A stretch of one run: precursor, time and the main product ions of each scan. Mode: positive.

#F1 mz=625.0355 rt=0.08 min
mz_values = [393.9711, 455.9871, 475.9928, 477.9888, 540.0062, 558.0159, 622.0293, 623.0320];
intensity_values = [253, 206, 244, 434, 1187, 449, 9999, 1832];

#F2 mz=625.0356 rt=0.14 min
mz_values = [393.9711, 455.9889, 475.9934, 477.9894, 540.0056, 558.0168, 622.0291, 623.0310];
intensity_values = [231, 211, 220, 423, 1090, 399, 9999, 1774];

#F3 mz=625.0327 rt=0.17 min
mz_values = [393.9707, 475.9940, 477.9908, 540.0070, 558.0172, 622.0288, 623.0317];
intensity_values = [249, 237, 449, 1160, 406, 9999, 1748];

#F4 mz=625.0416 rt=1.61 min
mz_values = [393.9717, 455.9867, 475.9942, 477.9905, 540.0059, 558.0166, 622.0289, 623.0320];
intensity_values = [267, 214, 266, 437, 1260, 444, 9999, 1853];

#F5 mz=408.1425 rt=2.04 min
mz_values = [144.0356, 153.0431, 166.0451, 175.0501, 194.0794, 195.0863, 196.0484, 196.0867, 204.0626, 210.0799, 217.0703, 223.0690, 232.0713, 235.0803, 241.0773, 273.0500, 287.0690, 320.1085];
intensity_values = [1137, 828, 3044, 1067, 1153, 2355, 1036, 529, 3108, 705, 4260, 1361, 9999, 1457, 8681, 550, 828, 3320];

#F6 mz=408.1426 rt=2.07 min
mz_values = [144.0365, 153.0418, 166.0456, 175.0505, 194.0795, 195.0572, 195.0876, 204.0616, 210.0761, 217.0698, 223.0650, 232.0716, 235.0805, 241.0766, 269.0562, 273.0490, 287.0649, 320.1057];
intensity_values = [1380, 1543, 2262, 1380, 1176, 822, 1931, 2489, 916, 5073, 870, 9999, 939, 9960, 861, 939, 1236, 3264];

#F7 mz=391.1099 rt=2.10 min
mz_values = [138.0656, 163.0390, 195.0878, 196.0908];
intensity_values = [1445, 619, 9999, 1014];

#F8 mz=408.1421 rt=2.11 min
mz_values = [144.0370, 153.0423, 166.0442, 175.0492, 194.0799, 195.0565, 195.0880, 204.0618, 210.0771, 217.0695, 223.0671, 232.0721, 235.0810, 241.0768, 269.0549, 273.0500, 287.0680, 320.1070];
intensity_values = [1705, 1572, 2690, 2049, 1632, 901, 1976, 2339, 1016, 4655, 1095, 9931, 1398, 9999, 1033, 1063, 1557, 2428];

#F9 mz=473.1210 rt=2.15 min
mz_values = [84.9599, 102.9688, 124.9915, 135.0430, 145.0300, 163.0391, 164.0435, 195.0878, 249.0315, 255.0118, 273.0272, 279.0421, 297.0508, 298.0536, 315.0618, 316.0645, 411.0583, 429.0713];
intensity_values = [3718, 2023, 630, 1467, 737, 9442, 1146, 2934, 596, 583, 1112, 1915, 9999, 1038, 9906, 1038, 649, 1460];

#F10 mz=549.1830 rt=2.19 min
mz_values = [138.0655, 163.0381, 164.0409, 195.0874, 196.0902];
intensity_values = [625, 2419, 256, 9999, 1075];

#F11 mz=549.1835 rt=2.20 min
mz_values = [138.0672, 163.0381, 164.0427, 195.0878, 196.0900];
intensity_values = [398, 2868, 354, 9999, 1126];

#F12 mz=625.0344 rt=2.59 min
mz_values = [393.9703, 455.9869, 475.9919, 477.9888, 540.0063, 558.0175, 622.0285, 623.0316];
intensity_values = [257, 211, 260, 490, 1171, 383, 9999, 1805];

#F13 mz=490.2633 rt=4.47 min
mz_values = [147.0427, 194.0901, 307.1746, 308.1788, 311.1641, 329.1747, 330.1736, 490.2641];
intensity_values = [582, 746, 1667, 262, 307, 623, 416, 9999];

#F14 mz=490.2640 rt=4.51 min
mz_values = [147.0440, 148.0465, 149.0615, 161.0585, 194.0895, 275.1413, 293.1559, 307.1717, 311.1627, 329.1744, 330.1804, 331.1797, 488.1552, 490.2632];
intensity_values = [9999, 646, 1039, 853, 919, 539, 1452, 1159, 5844, 9853, 2171, 566, 586, 9379];

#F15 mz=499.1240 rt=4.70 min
mz_values = [117.0332, 135.0410, 136.0491, 145.0282, 163.0395, 164.0421, 319.0827, 320.0847, 496.1836];
intensity_values = [1213, 365, 637, 987, 9999, 1507, 2125, 585, 421];

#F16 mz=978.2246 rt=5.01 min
mz_values = [357.2070, 358.2077, 589.3033, 644.0120, 645.0142, 939.4788];
intensity_values = [1634, 472, 637, 9999, 1492, 521];

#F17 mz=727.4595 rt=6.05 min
mz_values = [72.0807, 157.1347, 173.1252, 185.1266, 245.1844, 295.1662, 313.1761, 314.1791, 366.2405, 384.2489, 394.2343, 395.2374, 396.2428, 412.2461, 413.2481, 483.2792, 484.2859, 596.3676];
intensity_values = [933, 958, 524, 1042, 1067, 2568, 5541, 1033, 868, 1710, 6894, 1676, 564, 9999, 1865, 8481, 3337, 558];

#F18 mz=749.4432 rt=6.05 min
mz_values = [590.3482, 592.3321, 618.3544, 636.3539, 637.3550, 705.4047, 731.4217, 749.4418];
intensity_values = [511, 160, 200, 1631, 420, 319, 160, 9999];

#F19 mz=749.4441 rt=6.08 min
mz_values = [523.2863, 636.3584, 637.3644, 749.4410];
intensity_values = [511, 2130, 785, 9999];

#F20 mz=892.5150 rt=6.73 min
mz_values = [745.4458, 746.4456, 892.5161];
intensity_values = [1186, 567, 9999];

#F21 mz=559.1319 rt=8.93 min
mz_values = [559.1313, 559.4136];
intensity_values = [9999, 804];

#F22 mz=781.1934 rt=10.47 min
mz_values = [284.8145, 781.1888];
intensity_values = [448, 9999];

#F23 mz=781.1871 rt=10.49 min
mz_values = [284.8107, 781.1877];
intensity_values = [385, 9999];

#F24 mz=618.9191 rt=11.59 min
mz_values = [90.9785, 195.9695, 226.9500, 351.9674, 393.9774, 415.9692, 475.9920, 477.9868, 540.0052, 558.0103, 615.5753];
intensity_values = [1267, 1649, 1252, 1399, 1826, 1457, 2180, 4816, 9999, 2268, 1723];

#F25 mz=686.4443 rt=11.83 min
mz_values = [295.8920, 317.8803, 408.9460, 476.9316, 544.9164, 686.4467];
intensity_values = [934, 493, 551, 503, 640, 9999];

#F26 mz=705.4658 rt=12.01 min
mz_values = [87.9778, 226.9529, 295.9023, 300.9526, 317.8770, 368.9485, 393.9355, 559.5247, 690.1280, 690.8092, 705.4667];
intensity_values = [636, 1231, 699, 574, 1411, 678, 940, 692, 927, 526, 9999];

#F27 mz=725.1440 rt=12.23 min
mz_values = [220.9527, 685.4301, 709.4858, 709.8088, 725.1478];
intensity_values = [698, 879, 598, 913, 9999];

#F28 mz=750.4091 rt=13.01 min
mz_values = [237.9825, 317.8799, 368.9505, 408.9447, 544.9579, 709.3790, 710.3848, 711.3791, 712.3837];
intensity_values = [674, 602, 698, 566, 483, 9999, 6435, 4431, 2003];

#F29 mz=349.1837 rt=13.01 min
mz_values = [87.9758, 152.9659, 173.9895, 347.1716, 349.1827];
intensity_values = [612, 501, 682, 1055, 9999];

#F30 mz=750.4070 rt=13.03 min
mz_values = [226.9476, 263.9562, 317.8792, 368.9523, 709.3802, 710.3804, 711.3785, 712.3863];
intensity_values = [421, 459, 954, 491, 9999, 4196, 5449, 1535];

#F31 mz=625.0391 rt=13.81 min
mz_values = [393.9706, 455.9888, 475.9937, 477.9894, 540.0071, 558.0174, 622.0291, 623.0322];
intensity_values = [301, 226, 296, 472, 1289, 424, 9999, 1805];

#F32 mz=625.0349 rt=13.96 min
mz_values = [393.9706, 455.9868, 475.9933, 477.9894, 540.0052, 558.0154, 622.0289, 623.0319];
intensity_values = [241, 210, 243, 471, 1172, 393, 9999, 1753];

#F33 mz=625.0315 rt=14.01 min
mz_values = [393.9706, 455.9884, 475.9934, 477.9899, 540.0056, 558.0165, 622.0289, 623.0321];
intensity_values = [279, 214, 271, 416, 1137, 449, 9999, 1817];

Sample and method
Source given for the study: food metagenome
MS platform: maXis
Method: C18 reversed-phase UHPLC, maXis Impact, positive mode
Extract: ethanol
Material: coffee
Data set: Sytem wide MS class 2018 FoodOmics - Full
